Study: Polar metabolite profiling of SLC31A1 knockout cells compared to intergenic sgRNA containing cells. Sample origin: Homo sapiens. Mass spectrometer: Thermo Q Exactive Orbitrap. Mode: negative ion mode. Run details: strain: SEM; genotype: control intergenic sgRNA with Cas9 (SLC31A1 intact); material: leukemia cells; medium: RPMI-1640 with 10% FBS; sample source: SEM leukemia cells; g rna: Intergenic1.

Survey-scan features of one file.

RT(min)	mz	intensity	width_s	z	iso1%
6.96	405.085	1.8e5	10	-	-
6.96	333.063	1.8e5	17	-	-
6.96	407.083	1.8e5	40	-	-
6.96	285.062	1.7e5	7	-	-
6.97	155.046	2.3e6	8	-	-
6.97	329.052	1.5e6	14	-	-
6.97	291.036	1.5e6	13	1	16
6.97	395.064	1.1e6	7	-	-
6.97	245.030	9.6e5	10	-	-
6.97	175.025	9.1e5	14	-	-
6.97	220.046	4.5e5	9	-	-
6.97	537.090	4.4e5	7	-	-
6.97	333.047	4.3e5	16	-	-
6.97	217.053	4.0e5	7	-	-
6.97	218.067	3.6e5	11	-	-
6.97	373.078	3.4e5	15	-	-
6.97	316.067	3.3e5	11	-	-
6.97	311.041	2.6e5	14	-	-
6.97	183.041	2.6e5	10	-	-
6.97	445.099	2.3e5	12	-	-
6.97	347.080	2.2e5	8	-	-
6.97	227.067	2.1e5	43	-	-
6.97	169.051	2.1e5	22	-	-
6.97	364.069	2.0e5	6	-	-
6.97	293.067	2.0e5	10	-	-
6.97	230.067	2.0e5	6	-	-
6.97	393.067	1.9e5	29	-	-
6.97	145.051	1.9e5	16	-	-
6.97	477.069	1.8e5	26	-	-
6.97	431.083	1.6e5	11	-	-
6.99	233.030	2.0e6	12	1	9
6.99	127.004	1.7e6	10	-	-
6.99	277.057	1.1e6	45	-	-
6.99	409.079	6.3e5	10	-	-
6.99	389.073	5.8e5	16	-	-
6.99	142.999	4.7e5	9	-	-
6.99	405.067	3.4e5	36	-	-
6.99	439.036	3.3e5	10	-	-
6.99	387.057	3.2e5	18	-	-
6.99	357.047	2.7e5	20	-	-
